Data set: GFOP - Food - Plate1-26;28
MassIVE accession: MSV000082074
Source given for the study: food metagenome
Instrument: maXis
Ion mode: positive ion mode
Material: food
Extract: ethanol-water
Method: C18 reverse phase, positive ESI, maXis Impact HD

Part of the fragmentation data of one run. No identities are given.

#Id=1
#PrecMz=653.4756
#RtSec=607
(301.211,9)
(302.219,6)
(313.279,5)
(319.225,37)
(320.229,7)
(335.253,14)
(336.223,6)
(336.265,6)
(375.249,26)
(376.255,7)
(613.456,7)
(614.488,7)
(635.453,8)
(649.498,12)
(650.497,77)
(651.456,28)
(653.476,1000)

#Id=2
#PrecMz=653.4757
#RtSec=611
(317.208,56)
(318.210,16)
(337.273,25)
(373.234,37)
(650.501,17)
(651.459,278)
(653.475,1000)

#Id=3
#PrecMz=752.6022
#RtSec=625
(184.074,85)
(236.150,46)
(474.380,232)
(475.383,57)
(496.364,87)
(597.487,149)
(598.492,68)
(734.593,1000)
(735.596,570)
(736.600,124)
(750.504,44)

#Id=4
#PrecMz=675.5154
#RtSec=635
(184.071,27)
(333.204,31)
(335.223,69)
(391.247,42)
(613.492,19)
(672.499,25)
(673.501,218)
(675.518,1000)

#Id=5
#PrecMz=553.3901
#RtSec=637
(188.071,54)
(250.253,120)
(262.253,767)
(263.201,89)
(263.258,160)
(280.264,179)
(313.182,1000)
(314.184,186)
(315.178,52)
(534.494,45)
(550.632,238)
(551.633,118)
(553.390,607)

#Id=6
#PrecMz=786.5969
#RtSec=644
(184.073,1000)
(185.077,276)
(186.078,158)
(783.563,96)

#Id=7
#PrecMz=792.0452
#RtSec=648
(146.981,103)
(184.073,1000)
(185.076,78)
(597.493,51)
(599.504,50)
(619.473,88)
(620.479,52)
(732.577,69)
(743.460,98)
(780.555,122)
(781.551,54)

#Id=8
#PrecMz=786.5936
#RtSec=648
(184.073,1000)
(185.077,282)
(186.078,175)
(783.563,100)

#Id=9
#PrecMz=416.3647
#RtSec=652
(122.073,41)
(150.065,171)
(151.076,1000)
(152.080,127)
(177.091,69)
(191.108,281)
(416.366,233)

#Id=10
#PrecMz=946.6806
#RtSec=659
(184.073,17)
(277.220,16)
(317.209,14)
(335.219,123)
(336.228,21)
(613.489,13)
(633.450,31)
(634.443,18)
(649.439,28)
(651.459,61)
(652.459,17)
(667.453,64)
(668.452,21)
(942.653,29)
(943.661,252)
(944.665,179)
(946.683,1000)

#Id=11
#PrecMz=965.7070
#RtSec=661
(333.206,13)
(335.221,42)
(336.225,20)
(351.216,23)
(653.479,41)
(654.479,18)
(685.468,15)
(961.677,125)
(962.678,134)
(963.688,167)
(965.706,1000)

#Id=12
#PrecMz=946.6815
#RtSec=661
(259.212,74)
(335.224,81)
(651.453,75)
(942.656,187)
(943.667,680)
(944.668,458)
(946.681,1000)

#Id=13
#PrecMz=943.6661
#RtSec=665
(315.193,17)
(331.194,15)
(333.198,19)
(631.435,31)
(632.442,19)
(647.427,21)
(649.448,20)
(650.438,17)
(651.459,33)
(665.431,27)
(666.439,33)
(939.637,59)
(939.688,66)
(940.524,15)
(940.634,83)
(941.649,239)
(943.663,1000)

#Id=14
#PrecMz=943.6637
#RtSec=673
(317.209,17)
(333.206,78)
(335.220,39)
(335.264,22)
(349.198,22)
(351.216,56)
(352.213,17)
(595.474,47)
(609.446,22)
(633.445,23)
(649.442,39)
(651.453,41)
(665.432,40)
(666.442,24)
(667.461,62)
(668.471,21)
(669.469,16)
(939.620,18)
(939.685,78)
(940.688,89)
(941.646,181)
(943.663,1000)

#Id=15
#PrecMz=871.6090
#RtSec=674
(146.981,30)
(261.148,115)
(277.062,76)
(277.103,53)
(573.487,60)
(577.387,68)
(578.397,38)
(593.379,44)
(594.385,41)
(595.474,90)
(596.474,58)
(597.497,36)
(619.461,37)
(633.453,66)
(743.464,48)
(802.537,85)
(803.539,50)
(839.501,46)
(867.619,37)
(868.634,51)
(869.657,57)
(871.605,1000)

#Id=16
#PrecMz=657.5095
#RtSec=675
(317.208,41)
(657.507,1000)

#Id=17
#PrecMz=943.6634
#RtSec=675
(261.224,31)
(275.200,26)
(333.203,71)
(334.209,19)
(335.213,27)
(351.215,173)
(352.218,26)
(595.479,39)
(596.477,22)
(609.453,34)
(627.463,23)
(633.451,28)
(635.465,24)
(649.431,33)
(665.434,43)
(666.447,27)
(667.459,126)
(668.450,33)
(939.702,73)
(940.695,79)
(941.653,161)
(943.664,1000)

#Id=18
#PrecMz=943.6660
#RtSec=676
(259.205,19)
(275.204,21)
(317.208,20)
(333.200,48)
(334.210,18)
(335.219,41)
(351.214,146)
(529.388,28)
(595.474,42)
(627.464,22)
(633.450,29)
(649.444,45)
(650.447,18)
(651.451,26)
(653.474,23)
(665.445,48)
(667.456,94)
(668.455,46)
(939.678,67)
(940.698,65)
(941.648,159)
(943.663,1000)

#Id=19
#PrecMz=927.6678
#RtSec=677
(317.208,36)
(593.461,20)
(633.444,91)
(634.452,42)
(649.439,49)
(650.444,22)
(758.474,18)
(925.641,17)
(925.675,22)
(927.668,1000)

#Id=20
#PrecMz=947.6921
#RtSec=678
(335.222,43)
(667.455,55)
(943.662,74)
(944.668,116)
(945.679,1000)
(947.693,522)

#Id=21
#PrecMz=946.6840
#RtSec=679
(317.208,15)
(335.220,95)
(336.222,20)
(351.215,50)
(633.450,31)
(634.456,10)
(650.451,9)
(651.462,46)
(652.463,23)
(653.474,14)
(667.455,92)
(668.460,35)
(669.458,13)
(942.656,14)
(942.697,17)
(943.664,137)
(944.667,91)
(946.683,1000)

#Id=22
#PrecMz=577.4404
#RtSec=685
(151.074,72)
(161.037,48)
(161.071,1000)
(162.077,155)
(577.442,377)

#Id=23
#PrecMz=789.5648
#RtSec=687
(86.096,11)
(95.085,16)
(120.968,12)
(184.073,234)
(185.074,15)
(195.099,48)
(220.037,33)
(489.361,49)
(511.340,141)
(512.344,26)
(595.470,23)
(596.478,20)
(597.482,11)
(617.452,23)
(618.452,21)
(785.566,15)
(786.050,20)
(786.492,22)
(786.580,29)
(787.592,25)
(789.563,1000)

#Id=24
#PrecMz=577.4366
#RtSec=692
(161.071,1000)
(162.076,129)
(577.435,206)

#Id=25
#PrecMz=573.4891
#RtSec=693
(161.071,1000)
(162.075,88)
(573.487,132)

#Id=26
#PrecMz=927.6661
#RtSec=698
(259.207,7)
(315.196,9)
(317.209,28)
(318.213,10)
(331.185,6)
(593.454,7)
(597.500,6)
(611.458,6)
(633.448,70)
(634.458,23)
(635.467,8)
(636.465,6)
(649.445,36)
(650.442,11)
(871.677,9)
(923.689,12)
(924.692,23)
(925.652,58)
(927.670,1000)

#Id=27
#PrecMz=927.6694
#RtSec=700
(317.213,68)
(318.216,14)
(331.195,17)
(611.467,12)
(633.449,64)
(634.443,29)
(635.452,11)
(647.437,9)
(649.449,38)
(650.444,19)
(651.456,9)
(898.660,18)
(923.692,61)
(924.647,42)
(924.698,52)
(925.647,118)
(927.668,1000)

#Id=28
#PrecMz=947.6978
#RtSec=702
(307.263,8)
(317.207,12)
(335.218,39)
(347.185,8)
(349.197,11)
(351.218,21)
(352.219,7)
(614.469,5)
(635.466,10)
(636.473,12)
(653.476,28)
(654.480,9)
(665.435,6)
(667.455,18)
(668.463,9)
(669.466,9)
(943.666,41)
(944.672,49)
(945.680,84)
(947.696,1000)

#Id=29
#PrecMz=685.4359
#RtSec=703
(685.437,1000)
(685.538,6)
(685.583,6)

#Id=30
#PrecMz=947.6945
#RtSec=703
(335.219,57)
(349.203,8)
(351.216,38)
(352.210,7)
(635.465,7)
(636.464,8)
(653.472,33)
(654.485,8)
(665.444,8)
(666.453,10)
(667.447,37)
(668.459,13)
(669.467,15)
(670.480,7)
(943.666,32)
(944.664,60)
(945.677,86)
(947.696,1000)
